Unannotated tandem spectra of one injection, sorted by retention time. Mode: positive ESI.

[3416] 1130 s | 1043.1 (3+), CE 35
| m/z | rel. int. |
|---|---|
| 1012.7 | 100 |
| 1018.8 | 88 |
| 1009.2 | 87 |
| 1028.5 | 82 |
| 1018.2 | 70 |
| 1483.5 | 58 |
| 1022.8 | 52 |
| 988.9 | 39 |
| 1006.5 | 38 |
| 987.5 | 35 |

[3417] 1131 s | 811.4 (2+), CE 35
| m/z | rel. int. |
|---|---|
| 736.8 | 100 |
| 680.2 | 50 |
| 737.5 | 29 |
| 788.4 | 22 |
| 1165.5 | 19 |
| 681.0 | 19 |
| 722.8 | 18 |
| 666.5 | 18 |
| 793.5 | 11 |
| 1222.5 | 9 |

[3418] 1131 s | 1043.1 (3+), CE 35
| m/z | rel. int. |
|---|---|
| 1018.4 | 100 |
| 1022.4 | 73 |
| 989.0 | 70 |
| 1008.9 | 69 |
| 1012.3 | 55 |
| 983.3 | 41 |
| 1427.9 | 40 |
| 1028.2 | 37 |
| 1370.6 | 27 |
| 986.2 | 26 |

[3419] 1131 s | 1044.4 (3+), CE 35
| m/z | rel. int. |
|---|---|
| 1019.0 | 100 |
| 1028.9 | 82 |
| 989.7 | 73 |
| 1009.4 | 64 |
| 1013.0 | 63 |
| 996.0 | 36 |
| 1484.1 | 34 |
| 1010.1 | 30 |
| 987.8 | 28 |
| 1003.6 | 25 |

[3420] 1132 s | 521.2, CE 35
| m/z | rel. int. |
|---|---|
| 345.0 | 100 |
| 492.1 | 35 |
| 323.1 | 34 |
| 503.2 | 30 |
| 377.5 | 17 |
| 461.7 | 16 |
| 439.6 | 16 |
| 473.1 | 14 |
| 400.5 | 14 |
| 161.4 | 14 |

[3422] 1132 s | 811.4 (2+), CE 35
| m/z | rel. int. |
|---|---|
| 736.8 | 100 |
| 680.2 | 51 |
| 737.5 | 31 |
| 788.5 | 24 |
| 681.0 | 19 |
| 666.2 | 17 |
| 1165.5 | 14 |
| 1164.6 | 11 |
| 722.7 | 9 |
| 728.1 | 9 |

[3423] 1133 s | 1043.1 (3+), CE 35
| m/z | rel. int. |
|---|---|
| 1018.2 | 100 |
| 1028.1 | 39 |
| 1008.9 | 35 |
| 1012.2 | 33 |
| 989.0 | 33 |
| 1021.7 | 24 |
| 1006.0 | 24 |
| 1428.0 | 23 |
| 1370.1 | 20 |
| 980.7 | 19 |

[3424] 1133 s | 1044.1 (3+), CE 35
| m/z | rel. int. |
|---|---|
| 1018.8 | 100 |
| 1028.7 | 61 |
| 1012.9 | 41 |
| 1022.9 | 38 |
| 1009.7 | 38 |
| 1428.5 | 34 |
| 995.8 | 32 |
| 989.4 | 31 |
| 1483.5 | 30 |
| 987.3 | 29 |

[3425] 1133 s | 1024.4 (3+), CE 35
| m/z | rel. int. |
|---|---|
| 1009.0 | 100 |
| 970.3 | 61 |
| 1342.0 | 57 |
| 1454.3 | 52 |
| 963.9 | 51 |
| 967.3 | 34 |
| 1005.3 | 34 |
| 1399.2 | 33 |
| 1459.3 | 33 |
| 1006.8 | 33 |

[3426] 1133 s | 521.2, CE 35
| m/z | rel. int. |
|---|---|
| 503.1 | 100 |
| 345.1 | 93 |
| 399.4 | 34 |
| 512.3 | 34 |
| 430.9 | 33 |
| 161.1 | 30 |
| 229.4 | 26 |
| 289.8 | 26 |
| 453.1 | 25 |
| 459.2 | 23 |

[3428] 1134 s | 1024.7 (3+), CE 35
| m/z | rel. int. |
|---|---|
| 970.4 | 100 |
| 1009.5 | 77 |
| 1454.8 | 58 |
| 1399.9 | 48 |
| 999.5 | 42 |
| 964.0 | 36 |
| 1342.9 | 36 |
| 993.8 | 35 |
| 1371.0 | 30 |
| 1341.8 | 30 |

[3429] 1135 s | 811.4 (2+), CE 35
| m/z | rel. int. |
|---|---|
| 736.8 | 100 |
| 680.2 | 63 |
| 737.4 | 26 |
| 788.5 | 23 |
| 722.9 | 19 |
| 1165.5 | 18 |
| 666.2 | 16 |
| 680.9 | 15 |
| 1164.6 | 10 |
| 1066.4 | 8 |

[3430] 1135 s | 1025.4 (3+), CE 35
| m/z | rel. int. |
|---|---|
| 970.8 | 100 |
| 1009.9 | 91 |
| 1455.3 | 69 |
| 1004.0 | 55 |
| 964.8 | 53 |
| 1424.3 | 50 |
| 1000.3 | 40 |
| 977.3 | 40 |
| 1343.0 | 40 |
| 968.6 | 37 |

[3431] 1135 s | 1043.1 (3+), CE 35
| m/z | rel. int. |
|---|---|
| 1018.4 | 100 |
| 1028.2 | 54 |
| 1012.6 | 54 |
| 1009.5 | 45 |
| 1428.1 | 25 |
| 989.3 | 25 |
| 1022.7 | 22 |
| 1025.6 | 21 |
| 963.8 | 19 |
| 984.8 | 19 |

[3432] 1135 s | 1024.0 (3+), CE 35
| m/z | rel. int. |
|---|---|
| 1341.7 | 100 |
| 1009.1 | 82 |
| 969.9 | 80 |
| 1454.0 | 49 |
| 944.9 | 46 |
| 967.6 | 46 |
| 1422.9 | 44 |
| 995.2 | 38 |
| 1008.4 | 37 |
| 1003.1 | 35 |

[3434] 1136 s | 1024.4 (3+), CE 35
| m/z | rel. int. |
|---|---|
| 1009.2 | 100 |
| 970.0 | 91 |
| 1454.3 | 74 |
| 1341.7 | 62 |
| 1454.9 | 56 |
| 1399.5 | 56 |
| 1003.3 | 56 |
| 999.2 | 47 |
| 1423.4 | 47 |
| 1370.3 | 44 |

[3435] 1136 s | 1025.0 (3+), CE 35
| m/z | rel. int. |
|---|---|
| 1009.7 | 100 |
| 970.4 | 79 |
| 1455.2 | 47 |
| 968.3 | 42 |
| 1007.5 | 33 |
| 1400.3 | 32 |
| 958.4 | 29 |
| 1424.6 | 29 |
| 1452.4 | 25 |
| 1005.9 | 22 |

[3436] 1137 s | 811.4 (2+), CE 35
| m/z | rel. int. |
|---|---|
| 736.7 | 100 |
| 680.2 | 45 |
| 737.4 | 24 |
| 788.5 | 22 |
| 1165.5 | 17 |
| 680.9 | 16 |
| 666.2 | 16 |
| 723.1 | 12 |
| 1164.5 | 9 |
| 794.0 | 8 |

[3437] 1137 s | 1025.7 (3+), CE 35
| m/z | rel. int. |
|---|---|
| 970.9 | 100 |
| 1009.8 | 63 |
| 1010.6 | 62 |
| 1456.0 | 44 |
| 968.5 | 40 |
| 1001.3 | 38 |
| 1343.3 | 37 |
| 1455.4 | 35 |
| 1400.7 | 35 |
| 1453.2 | 34 |

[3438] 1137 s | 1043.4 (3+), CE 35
| m/z | rel. int. |
|---|---|
| 1018.3 | 100 |
| 988.9 | 74 |
| 1012.1 | 71 |
| 1428.0 | 65 |
| 1009.1 | 65 |
| 1028.0 | 60 |
| 986.7 | 44 |
| 1022.6 | 41 |
| 1028.7 | 40 |
| 1013.0 | 39 |

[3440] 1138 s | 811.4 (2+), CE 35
| m/z | rel. int. |
|---|---|
| 736.7 | 100 |
| 680.2 | 48 |
| 737.4 | 27 |
| 788.5 | 18 |
| 666.4 | 15 |
| 1165.5 | 15 |
| 680.9 | 15 |
| 723.0 | 14 |
| 793.6 | 10 |
| 1164.5 | 8 |

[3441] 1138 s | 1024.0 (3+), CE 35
| m/z | rel. int. |
|---|---|
| 1009.3 | 100 |
| 970.3 | 99 |
| 1454.7 | 68 |
| 1003.6 | 65 |
| 1000.5 | 55 |
| 999.4 | 45 |
| 1370.7 | 41 |
| 1455.4 | 41 |
| 1006.9 | 38 |
| 942.1 | 38 |

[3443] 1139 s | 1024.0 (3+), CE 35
| m/z | rel. int. |
|---|---|
| 969.9 | 100 |
| 1009.3 | 90 |
| 1341.7 | 89 |
| 1006.5 | 68 |
| 998.9 | 59 |
| 1008.6 | 59 |
| 1454.6 | 58 |
| 963.9 | 57 |
| 967.6 | 51 |
| 975.5 | 50 |

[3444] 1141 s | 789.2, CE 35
| m/z | rel. int. |
|---|---|
| 333.2 | 100 |
| 658.5 | 25 |
| 627.1 | 23 |
| 465.2 | 18 |
| 752.9 | 16 |
| 634.8 | 16 |
| 779.5 | 15 |
| 770.9 | 14 |
| 653.3 | 14 |
| 318.2 | 12 |

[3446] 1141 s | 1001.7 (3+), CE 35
| m/z | rel. int. |
|---|---|
| 984.0 | 100 |
| 980.8 | 58 |
| 1318.3 | 55 |
| 922.0 | 49 |
| 957.7 | 48 |
| 986.5 | 46 |
| 976.8 | 39 |
| 951.8 | 34 |
| 1309.7 | 28 |
| 954.2 | 22 |

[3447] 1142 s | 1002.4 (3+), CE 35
| m/z | rel. int. |
|---|---|
| 987.1 | 100 |
| 981.1 | 92 |
| 984.4 | 71 |
| 952.2 | 59 |
| 922.4 | 53 |
| 946.2 | 50 |
| 916.7 | 48 |
| 1318.7 | 46 |
| 941.7 | 44 |
| 971.6 | 43 |

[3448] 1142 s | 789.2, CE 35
| m/z | rel. int. |
|---|---|
| 333.1 | 100 |
| 318.2 | 13 |
| 656.9 | 12 |
| 465.2 | 8 |
| 495.0 | 8 |
| 771.1 | 7 |
| 627.1 | 5 |
| 746.5 | 4 |
| 375.1 | 4 |

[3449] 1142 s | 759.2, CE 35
| m/z | rel. int. |
|---|---|
| 303.1 | 100 |
| 745.4 | 55 |
| 741.2 | 33 |
| 596.7 | 28 |
| 686.0 | 26 |
| 447.2 | 17 |
| 561.8 | 16 |
| 579.0 | 14 |
| 489.2 | 13 |
| 727.9 | 13 |

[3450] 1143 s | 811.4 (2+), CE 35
| m/z | rel. int. |
|---|---|
| 737.2 | 100 |
| 680.4 | 74 |
| 736.6 | 42 |
| 722.8 | 19 |
| 788.2 | 17 |
| 1165.6 | 17 |
| 666.2 | 16 |
| 1164.7 | 16 |
| 793.5 | 11 |
| 1222.6 | 10 |

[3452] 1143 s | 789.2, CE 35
| m/z | rel. int. |
|---|---|
| 333.1 | 100 |
| 656.8 | 17 |
| 318.1 | 13 |
| 465.1 | 9 |
| 494.9 | 9 |
| 375.2 | 6 |
| 627.0 | 4 |

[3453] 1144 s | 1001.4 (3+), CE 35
| m/z | rel. int. |
|---|---|
| 984.1 | 100 |
| 957.5 | 62 |
| 951.9 | 51 |
| 986.3 | 46 |
| 1318.7 | 42 |
| 980.4 | 35 |
| 921.8 | 33 |
| 946.8 | 24 |
| 945.7 | 20 |
| 987.0 | 18 |

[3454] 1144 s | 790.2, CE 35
| m/z | rel. int. |
|---|---|
| 333.1 | 100 |
| 334.0 | 72 |
| 466.2 | 21 |
| 376.1 | 17 |
| 319.0 | 16 |
| 772.0 | 12 |
| 658.0 | 11 |
| 627.8 | 11 |
| 496.0 | 10 |
| 375.2 | 9 |

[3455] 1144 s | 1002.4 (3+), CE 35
| m/z | rel. int. |
|---|---|
| 984.4 | 100 |
| 986.8 | 63 |
| 981.0 | 61 |
| 958.0 | 60 |
| 952.0 | 57 |
| 1318.7 | 54 |
| 922.4 | 42 |
| 947.3 | 38 |
| 936.8 | 36 |
| 1310.2 | 35 |

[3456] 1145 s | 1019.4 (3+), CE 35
| m/z | rel. int. |
|---|---|
| 1002.6 | 100 |
| 976.0 | 97 |
| 964.3 | 77 |
| 999.1 | 71 |
| 970.1 | 70 |
| 1004.6 | 69 |
| 940.2 | 45 |
| 1346.0 | 42 |
| 971.0 | 41 |
| 1345.3 | 36 |

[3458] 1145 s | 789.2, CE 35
| m/z | rel. int. |
|---|---|
| 333.0 | 100 |
| 656.8 | 18 |
| 318.2 | 17 |
| 465.0 | 14 |
| 375.1 | 12 |
| 495.1 | 11 |
| 627.0 | 10 |

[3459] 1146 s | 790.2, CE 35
| m/z | rel. int. |
|---|---|
| 333.1 | 100 |
| 656.9 | 15 |
| 318.0 | 15 |
| 465.1 | 7 |
| 495.0 | 7 |
| 627.0 | 6 |
| 375.1 | 6 |

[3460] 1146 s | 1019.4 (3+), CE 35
| m/z | rel. int. |
|---|---|
| 1004.7 | 100 |
| 1002.5 | 89 |
| 970.0 | 77 |
| 975.9 | 58 |
| 1345.7 | 45 |
| 998.8 | 41 |
| 971.2 | 38 |
| 989.1 | 37 |
| 940.1 | 34 |
| 994.8 | 30 |

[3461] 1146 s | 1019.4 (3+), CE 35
| m/z | rel. int. |
|---|---|
| 969.7 | 100 |
| 1004.2 | 93 |
| 1001.8 | 64 |
| 975.6 | 55 |
| 988.8 | 51 |
| 965.1 | 47 |
| 998.2 | 35 |
| 1462.6 | 31 |
| 995.7 | 29 |
| 970.7 | 28 |

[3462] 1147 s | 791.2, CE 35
| m/z | rel. int. |
|---|---|
| 333.1 | 100 |
| 334.1 | 85 |
| 335.2 | 60 |
| 466.8 | 41 |
| 679.8 | 30 |
| 765.4 | 29 |
| 465.2 | 26 |
| 658.7 | 25 |
| 704.5 | 24 |
| 750.8 | 22 |

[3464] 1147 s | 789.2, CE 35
| m/z | rel. int. |
|---|---|
| 333.0 | 100 |
| 656.8 | 18 |
| 375.1 | 17 |
| 318.1 | 16 |
| 465.1 | 15 |
| 627.0 | 13 |
| 495.0 | 12 |

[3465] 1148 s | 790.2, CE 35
| m/z | rel. int. |
|---|---|
| 333.1 | 100 |
| 318.1 | 13 |
| 657.0 | 12 |
| 495.1 | 7 |
| 627.0 | 6 |
| 465.0 | 6 |
| 375.1 | 5 |

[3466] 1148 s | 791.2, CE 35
| m/z | rel. int. |
|---|---|
| 765.8 | 100 |
| 334.2 | 75 |
| 746.5 | 56 |
| 333.0 | 49 |
| 335.2 | 45 |
| 376.2 | 43 |
| 753.8 | 39 |
| 466.3 | 39 |
| 375.1 | 32 |
| 495.1 | 32 |

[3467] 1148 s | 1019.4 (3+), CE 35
| m/z | rel. int. |
|---|---|
| 1004.3 | 100 |
| 1001.9 | 89 |
| 975.5 | 75 |
| 969.4 | 53 |
| 963.7 | 39 |
| 994.9 | 38 |
| 970.3 | 38 |
| 999.0 | 32 |
| 1336.4 | 31 |
| 998.3 | 31 |

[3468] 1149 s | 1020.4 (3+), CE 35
| m/z | rel. int. |
|---|---|
| 976.0 | 100 |
| 970.3 | 80 |
| 1002.3 | 80 |
| 1004.9 | 67 |
| 964.6 | 57 |
| 999.1 | 54 |
| 1345.8 | 47 |
| 940.4 | 42 |
| 971.4 | 35 |
| 995.2 | 29 |

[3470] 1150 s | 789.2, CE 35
| m/z | rel. int. |
|---|---|
| 333.1 | 100 |
| 465.1 | 28 |
| 656.7 | 15 |
| 375.1 | 14 |
| 494.8 | 12 |
| 627.3 | 10 |
| 318.0 | 8 |
| 626.6 | 7 |

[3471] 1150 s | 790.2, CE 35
| m/z | rel. int. |
|---|---|
| 333.1 | 100 |
| 318.1 | 11 |
| 656.9 | 11 |
| 495.0 | 7 |

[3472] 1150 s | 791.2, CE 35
| m/z | rel. int. |
|---|---|
| 333.2 | 100 |
| 334.2 | 44 |
| 335.1 | 38 |
| 496.9 | 15 |
| 466.0 | 15 |
| 628.9 | 13 |
| 765.6 | 13 |
| 658.9 | 13 |
| 467.1 | 12 |
| 718.3 | 11 |

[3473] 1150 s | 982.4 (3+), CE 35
| m/z | rel. int. |
|---|---|
| 957.5 | 100 |
| 964.7 | 100 |
| 967.6 | 90 |
| 965.4 | 83 |
| 951.9 | 69 |
| 1290.1 | 52 |
| 961.4 | 44 |
| 940.3 | 42 |
| 948.5 | 37 |
| 962.1 | 36 |

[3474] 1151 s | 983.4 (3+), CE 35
| m/z | rel. int. |
|---|---|
| 958.1 | 100 |
| 967.9 | 95 |
| 952.2 | 90 |
| 962.2 | 72 |
| 965.1 | 68 |
| 965.8 | 63 |
| 1290.3 | 58 |
| 903.4 | 58 |
| 946.4 | 45 |
| 897.6 | 44 |

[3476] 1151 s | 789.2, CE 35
| m/z | rel. int. |
|---|---|
| 333.1 | 100 |
| 318.1 | 13 |
| 656.9 | 11 |
| 465.1 | 10 |
| 495.0 | 10 |
| 375.2 | 8 |
| 627.2 | 5 |
| 317.2 | 4 |

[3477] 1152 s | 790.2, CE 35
| m/z | rel. int. |
|---|---|
| 333.0 | 100 |
| 656.8 | 15 |
| 318.1 | 14 |
| 494.9 | 10 |
| 465.0 | 8 |
| 627.0 | 6 |
| 375.1 | 6 |

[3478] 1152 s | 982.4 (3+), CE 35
| m/z | rel. int. |
|---|---|
| 965.5 | 100 |
| 957.9 | 80 |
| 962.0 | 47 |
| 952.1 | 45 |
| 967.4 | 41 |
| 968.1 | 34 |
| 1290.3 | 28 |
| 1392.2 | 25 |
| 946.1 | 24 |
| 896.9 | 23 |

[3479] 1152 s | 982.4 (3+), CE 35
| m/z | rel. int. |
|---|---|
| 964.6 | 100 |
| 945.6 | 88 |
| 957.2 | 82 |
| 897.1 | 66 |
| 1280.6 | 62 |
| 1289.5 | 60 |
| 902.6 | 59 |
| 961.4 | 56 |
| 967.2 | 51 |
| 944.5 | 44 |

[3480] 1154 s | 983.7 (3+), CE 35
| m/z | rel. int. |
|---|---|
| 965.7 | 100 |
| 958.3 | 82 |
| 952.5 | 61 |
| 968.3 | 48 |
| 946.8 | 38 |
| 1290.8 | 37 |
| 903.6 | 33 |
| 962.1 | 33 |
| 943.4 | 26 |
| 1282.1 | 25 |

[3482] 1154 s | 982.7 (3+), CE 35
| m/z | rel. int. |
|---|---|
| 965.3 | 100 |
| 957.7 | 88 |
| 1290.0 | 66 |
| 961.6 | 61 |
| 967.4 | 60 |
| 902.8 | 58 |
| 945.9 | 48 |
| 951.8 | 46 |
| 897.2 | 30 |
| 928.2 | 24 |

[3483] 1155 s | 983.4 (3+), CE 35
| m/z | rel. int. |
|---|---|
| 965.6 | 100 |
| 958.1 | 79 |
| 962.3 | 60 |
| 952.3 | 52 |
| 1290.8 | 50 |
| 967.9 | 47 |
| 903.4 | 41 |
| 946.4 | 41 |
| 943.2 | 25 |
| 947.6 | 24 |

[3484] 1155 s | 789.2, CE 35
| m/z | rel. int. |
|---|---|
| 333.1 | 100 |
| 318.2 | 20 |
| 771.5 | 20 |
| 770.5 | 17 |
| 375.1 | 16 |
| 656.8 | 14 |
| 494.7 | 12 |
| 573.4 | 11 |
| 627.1 | 9 |
| 465.2 | 8 |

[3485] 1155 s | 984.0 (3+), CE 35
| m/z | rel. int. |
|---|---|
| 966.0 | 100 |
| 958.5 | 97 |
| 968.3 | 69 |
| 952.7 | 64 |
| 903.8 | 52 |
| 1290.7 | 48 |
| 946.9 | 47 |
| 962.3 | 34 |
| 1282.5 | 23 |
| 963.0 | 20 |

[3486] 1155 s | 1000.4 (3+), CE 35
| m/z | rel. int. |
|---|---|
| 969.7 | 100 |
| 975.9 | 93 |
| 985.5 | 92 |
| 979.7 | 55 |
| 964.1 | 54 |
| 1316.8 | 48 |
| 983.0 | 43 |
| 920.8 | 41 |
| 946.1 | 40 |
| 915.2 | 35 |

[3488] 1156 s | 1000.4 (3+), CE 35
| m/z | rel. int. |
|---|---|
| 983.2 | 100 |
| 969.8 | 99 |
| 985.6 | 96 |
| 975.7 | 91 |
| 979.6 | 47 |
| 946.1 | 40 |
| 1316.8 | 40 |
| 963.9 | 38 |
| 951.6 | 35 |
| 966.3 | 35 |

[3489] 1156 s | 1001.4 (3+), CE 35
| m/z | rel. int. |
|---|---|
| 976.2 | 100 |
| 986.0 | 74 |
| 970.3 | 61 |
| 983.5 | 61 |
| 980.3 | 50 |
| 1317.7 | 38 |
| 964.5 | 31 |
| 946.9 | 30 |
| 966.8 | 26 |
| 984.3 | 23 |

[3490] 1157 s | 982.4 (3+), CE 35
| m/z | rel. int. |
|---|---|
| 964.5 | 100 |
| 966.9 | 85 |
| 960.8 | 36 |
| 1288.6 | 36 |
| 1390.6 | 35 |
| 902.2 | 31 |
| 958.4 | 21 |
| 965.4 | 21 |
| 896.5 | 20 |
| 1289.6 | 20 |

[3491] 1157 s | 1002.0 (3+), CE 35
| m/z | rel. int. |
|---|---|
| 976.6 | 100 |
| 970.7 | 62 |
| 986.4 | 54 |
| 965.0 | 43 |
| 980.7 | 42 |
| 1318.2 | 38 |
| 983.8 | 34 |
| 921.5 | 27 |
| 952.4 | 26 |
| 984.5 | 25 |

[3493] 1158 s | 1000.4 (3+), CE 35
| m/z | rel. int. |
|---|---|
| 975.7 | 100 |
| 969.9 | 89 |
| 985.6 | 69 |
| 983.3 | 53 |
| 921.1 | 42 |
| 966.4 | 33 |
| 1316.9 | 33 |
| 964.2 | 32 |
| 980.1 | 27 |
| 1308.2 | 26 |

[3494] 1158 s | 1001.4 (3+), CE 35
| m/z | rel. int. |
|---|---|
| 976.2 | 100 |
| 970.3 | 97 |
| 983.7 | 77 |
| 985.9 | 76 |
| 964.5 | 59 |
| 946.6 | 55 |
| 921.5 | 48 |
| 1317.3 | 43 |
| 979.8 | 38 |
| 986.6 | 33 |

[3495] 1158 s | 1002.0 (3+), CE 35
| m/z | rel. int. |
|---|---|
| 976.6 | 100 |
| 986.5 | 71 |
| 970.9 | 53 |
| 984.1 | 47 |
| 1318.2 | 33 |
| 922.0 | 33 |
| 965.1 | 28 |
| 981.1 | 25 |
| 967.1 | 25 |
| 980.4 | 24 |

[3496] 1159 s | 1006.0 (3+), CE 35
| m/z | rel. int. |
|---|---|
| 975.8 | 100 |
| 864.0 | 80 |
| 899.0 | 58 |
| 989.1 | 58 |
| 989.9 | 56 |
| 958.3 | 55 |
| 946.2 | 54 |
| 972.8 | 51 |
| 983.6 | 47 |
| 969.5 | 47 |

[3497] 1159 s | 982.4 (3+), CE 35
| m/z | rel. int. |
|---|---|
| 965.0 | 100 |
| 967.3 | 84 |
| 957.5 | 73 |
| 951.8 | 66 |
| 961.6 | 55 |
| 902.8 | 42 |
| 1290.0 | 41 |
| 897.0 | 33 |
| 958.9 | 26 |
| 1280.2 | 20 |

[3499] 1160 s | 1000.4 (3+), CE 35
| m/z | rel. int. |
|---|---|
| 975.7 | 100 |
| 983.2 | 80 |
| 979.8 | 75 |
| 1316.9 | 54 |
| 969.6 | 49 |
| 921.0 | 49 |
| 985.8 | 46 |
| 985.2 | 43 |
| 946.4 | 38 |
| 960.3 | 33 |

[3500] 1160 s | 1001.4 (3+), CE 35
| m/z | rel. int. |
|---|---|
| 986.0 | 100 |
| 976.2 | 99 |
| 983.7 | 56 |
| 980.3 | 54 |
| 964.5 | 44 |
| 970.5 | 40 |
| 969.9 | 34 |
| 915.6 | 30 |
| 947.3 | 30 |
| 1419.9 | 29 |

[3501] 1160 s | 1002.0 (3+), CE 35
| m/z | rel. int. |
|---|---|
| 976.5 | 100 |
| 970.7 | 88 |
| 986.4 | 84 |
| 1318.0 | 44 |
| 980.6 | 43 |
| 983.7 | 42 |
| 921.8 | 38 |
| 984.4 | 35 |
| 965.1 | 31 |
| 961.6 | 26 |

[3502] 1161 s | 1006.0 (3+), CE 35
| m/z | rel. int. |
|---|---|
| 989.0 | 100 |
| 984.9 | 84 |
| 962.4 | 67 |
| 935.5 | 66 |
| 965.9 | 62 |
| 979.8 | 60 |
| 981.3 | 52 |
| 985.6 | 52 |
| 954.2 | 50 |
| 872.8 | 45 |

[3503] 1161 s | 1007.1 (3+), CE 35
| m/z | rel. int. |
|---|---|
| 988.9 | 100 |
| 984.5 | 79 |
| 1327.5 | 58 |
| 1325.8 | 55 |
| 985.7 | 51 |
| 963.4 | 46 |
| 893.9 | 45 |
| 992.6 | 44 |
| 989.6 | 44 |
| 931.2 | 43 |

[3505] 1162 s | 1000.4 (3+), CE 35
| m/z | rel. int. |
|---|---|
| 969.9 | 100 |
| 985.7 | 81 |
| 975.7 | 75 |
| 964.0 | 58 |
| 1317.0 | 49 |
| 979.7 | 48 |
| 983.2 | 46 |
| 1308.1 | 39 |
| 951.6 | 38 |
| 946.2 | 37 |

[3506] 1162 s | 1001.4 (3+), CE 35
| m/z | rel. int. |
|---|---|
| 970.6 | 100 |
| 986.1 | 100 |
| 976.4 | 77 |
| 983.8 | 61 |
| 980.3 | 53 |
| 1317.6 | 49 |
| 952.1 | 38 |
| 915.7 | 31 |
| 975.7 | 31 |
| 964.7 | 29 |

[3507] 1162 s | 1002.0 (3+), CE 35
| m/z | rel. int. |
|---|---|
| 976.6 | 100 |
| 970.8 | 78 |
| 984.2 | 62 |
| 986.3 | 62 |
| 980.6 | 37 |
| 965.0 | 34 |
| 967.2 | 28 |
| 1318.2 | 26 |
| 1420.3 | 20 |
| 961.4 | 20 |

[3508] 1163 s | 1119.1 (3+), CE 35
| m/z | rel. int. |
|---|---|
| 1302.6 | 100 |
| 1549.0 | 92 |
| 1038.4 | 76 |
| 1101.6 | 37 |
| 565.6 | 25 |
| 921.3 | 23 |
| 693.8 | 19 |
| 804.3 | 16 |
| 1102.5 | 13 |
| 1075.5 | 11 |

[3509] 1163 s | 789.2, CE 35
| m/z | rel. int. |
|---|---|
| 333.1 | 100 |
| 495.3 | 18 |
| 704.7 | 14 |
| 375.2 | 13 |
| 641.9 | 12 |
| 656.3 | 12 |
| 627.0 | 11 |
| 464.4 | 10 |
| 318.2 | 10 |
| 768.6 | 9 |

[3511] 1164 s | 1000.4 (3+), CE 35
| m/z | rel. int. |
|---|---|
| 985.8 | 100 |
| 976.1 | 80 |
| 970.0 | 54 |
| 1317.3 | 52 |
| 983.3 | 50 |
| 921.3 | 40 |
| 951.9 | 38 |
| 946.1 | 35 |
| 979.6 | 32 |
| 964.6 | 31 |

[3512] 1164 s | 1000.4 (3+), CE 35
| m/z | rel. int. |
|---|---|
| 969.5 | 100 |
| 975.4 | 87 |
| 985.4 | 70 |
| 914.9 | 56 |
| 963.5 | 47 |
| 1316.6 | 43 |
| 979.6 | 40 |
| 945.3 | 39 |
| 982.6 | 39 |
| 920.8 | 39 |

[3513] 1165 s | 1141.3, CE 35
| m/z | rel. int. |
|---|---|
| 1082.5 | 100 |
| 1083.6 | 48 |
| 1122.6 | 39 |
| 1123.7 | 17 |
| 1054.7 | 4 |

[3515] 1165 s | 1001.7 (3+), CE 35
| m/z | rel. int. |
|---|---|
| 976.4 | 100 |
| 970.6 | 81 |
| 986.2 | 74 |
| 983.9 | 62 |
| 1317.7 | 49 |
| 980.4 | 38 |
| 967.1 | 36 |
| 964.8 | 35 |
| 921.8 | 27 |
| 1419.9 | 27 |

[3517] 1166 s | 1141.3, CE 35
| m/z | rel. int. |
|---|---|
| 1082.6 | 100 |
| 1083.6 | 36 |
| 1122.6 | 30 |
| 1082.0 | 20 |
| 1123.5 | 16 |
| 1011.5 | 5 |

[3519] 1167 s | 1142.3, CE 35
| m/z | rel. int. |
|---|---|
| 1083.5 | 100 |
| 1123.5 | 22 |
| 1084.6 | 20 |
| 1124.6 | 14 |
| 1012.4 | 7 |

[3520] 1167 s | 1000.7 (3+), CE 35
| m/z | rel. int. |
|---|---|
| 975.4 | 100 |
| 969.7 | 99 |
| 921.0 | 91 |
| 985.5 | 78 |
| 983.6 | 76 |
| 1307.9 | 51 |
| 979.1 | 51 |
| 964.1 | 48 |
| 982.8 | 46 |
| 946.1 | 38 |

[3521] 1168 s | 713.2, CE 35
| m/z | rel. int. |
|---|---|
| 703.8 | 100 |
| 699.8 | 51 |
| 573.3 | 50 |
| 535.2 | 44 |
| 567.3 | 43 |
| 697.9 | 39 |
| 695.0 | 38 |
| 525.9 | 37 |
| 375.4 | 35 |
| 417.2 | 35 |

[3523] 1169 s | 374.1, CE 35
| m/z | rel. int. |
|---|---|
| 177.3 | 100 |
| 195.0 | 95 |
| 356.0 | 66 |
| 354.4 | 60 |
| 164.2 | 35 |
| 196.2 | 33 |
| 249.2 | 29 |
| 332.5 | 29 |
| 366.4 | 27 |
| 357.0 | 27 |

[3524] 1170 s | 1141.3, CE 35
| m/z | rel. int. |
|---|---|
| 1082.5 | 100 |
| 1122.6 | 47 |
| 1083.6 | 38 |
| 1123.7 | 16 |
| 1011.4 | 6 |

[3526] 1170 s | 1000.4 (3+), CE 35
| m/z | rel. int. |
|---|---|
| 975.8 | 100 |
| 969.8 | 96 |
| 985.6 | 94 |
| 983.1 | 70 |
| 979.7 | 57 |
| 1317.2 | 38 |
| 921.3 | 36 |
| 966.2 | 34 |
| 951.6 | 25 |
| 1418.8 | 24 |

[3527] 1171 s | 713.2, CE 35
| m/z | rel. int. |
|---|---|
| 652.1 | 100 |
| 638.6 | 61 |
| 332.3 | 53 |
| 694.9 | 47 |
| 582.1 | 39 |
| 592.1 | 38 |
| 525.2 | 35 |
| 685.4 | 33 |
| 698.2 | 32 |
| 501.6 | 30 |

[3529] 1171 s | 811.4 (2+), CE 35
| m/z | rel. int. |
|---|---|
| 736.9 | 100 |
| 680.2 | 41 |
| 722.9 | 18 |
| 788.5 | 18 |
| 666.2 | 15 |
| 1165.5 | 15 |
| 681.0 | 13 |
| 1164.5 | 8 |
| 728.1 | 7 |
| 1222.5 | 7 |

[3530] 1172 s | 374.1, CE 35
| m/z | rel. int. |
|---|---|
| 195.2 | 100 |
| 177.1 | 100 |
| 356.1 | 64 |
| 338.0 | 25 |
| 364.4 | 22 |
| 293.5 | 21 |
| 164.2 | 18 |
| 351.3 | 14 |
| 145.2 | 13 |
| 346.8 | 11 |

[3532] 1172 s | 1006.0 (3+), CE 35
| m/z | rel. int. |
|---|---|
| 991.1 | 100 |
| 988.6 | 95 |
| 969.6 | 87 |
| 985.2 | 84 |
| 981.1 | 81 |
| 975.3 | 65 |
| 926.4 | 50 |
| 965.9 | 49 |
| 920.6 | 44 |
| 989.2 | 38 |

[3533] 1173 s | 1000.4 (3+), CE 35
| m/z | rel. int. |
|---|---|
| 975.8 | 100 |
| 969.8 | 83 |
| 985.4 | 79 |
| 979.5 | 40 |
| 1316.8 | 39 |
| 964.5 | 34 |
| 920.9 | 30 |
| 983.4 | 30 |
| 963.8 | 30 |
| 982.7 | 25 |

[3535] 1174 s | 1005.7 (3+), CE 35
| m/z | rel. int. |
|---|---|
| 989.0 | 100 |
| 991.2 | 52 |
| 975.5 | 41 |
| 969.8 | 40 |
| 926.6 | 36 |
| 985.4 | 35 |
| 920.8 | 32 |
| 981.3 | 31 |
| 951.6 | 26 |
| 966.4 | 25 |

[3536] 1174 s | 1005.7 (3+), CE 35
| m/z | rel. int. |
|---|---|
| 988.3 | 100 |
| 985.0 | 83 |
| 926.2 | 38 |
| 990.6 | 37 |
| 868.8 | 31 |
| 980.9 | 31 |
| 1314.2 | 29 |
| 962.0 | 25 |
| 1302.5 | 25 |
| 974.9 | 23 |

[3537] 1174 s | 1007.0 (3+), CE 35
| m/z | rel. int. |
|---|---|
| 989.3 | 100 |
| 991.5 | 88 |
| 985.8 | 78 |
| 981.5 | 54 |
| 970.1 | 48 |
| 927.1 | 34 |
| 975.5 | 34 |
| 976.2 | 34 |
| 966.6 | 31 |
| 952.1 | 24 |

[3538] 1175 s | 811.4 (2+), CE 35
| m/z | rel. int. |
|---|---|
| 736.9 | 100 |
| 680.2 | 48 |
| 1165.5 | 16 |
| 788.3 | 16 |
| 681.0 | 14 |
| 736.3 | 13 |
| 722.8 | 12 |
| 666.1 | 12 |
| 793.5 | 10 |
| 1222.5 | 9 |

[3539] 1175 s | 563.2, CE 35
| m/z | rel. int. |
|---|---|
| 533.7 | 100 |
| 534.5 | 68 |
| 400.6 | 26 |
| 475.5 | 14 |
| 531.7 | 14 |
| 554.0 | 14 |
| 307.3 | 12 |
| 401.4 | 12 |
| 545.3 | 11 |
| 542.8 | 9 |

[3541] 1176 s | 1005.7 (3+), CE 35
| m/z | rel. int. |
|---|---|
| 991.2 | 100 |
| 988.8 | 49 |
| 969.8 | 46 |
| 985.3 | 42 |
| 981.4 | 41 |
| 975.5 | 38 |
| 926.6 | 23 |
| 957.1 | 23 |
| 966.2 | 23 |
| 989.5 | 21 |

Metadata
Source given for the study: Spinacia oleracea
MS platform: LTQ-FT (Thermo Fisher Scientific)
Sample: tissue: leaf; cultivar: Kanaji; organism: Spinacia oleracea
Data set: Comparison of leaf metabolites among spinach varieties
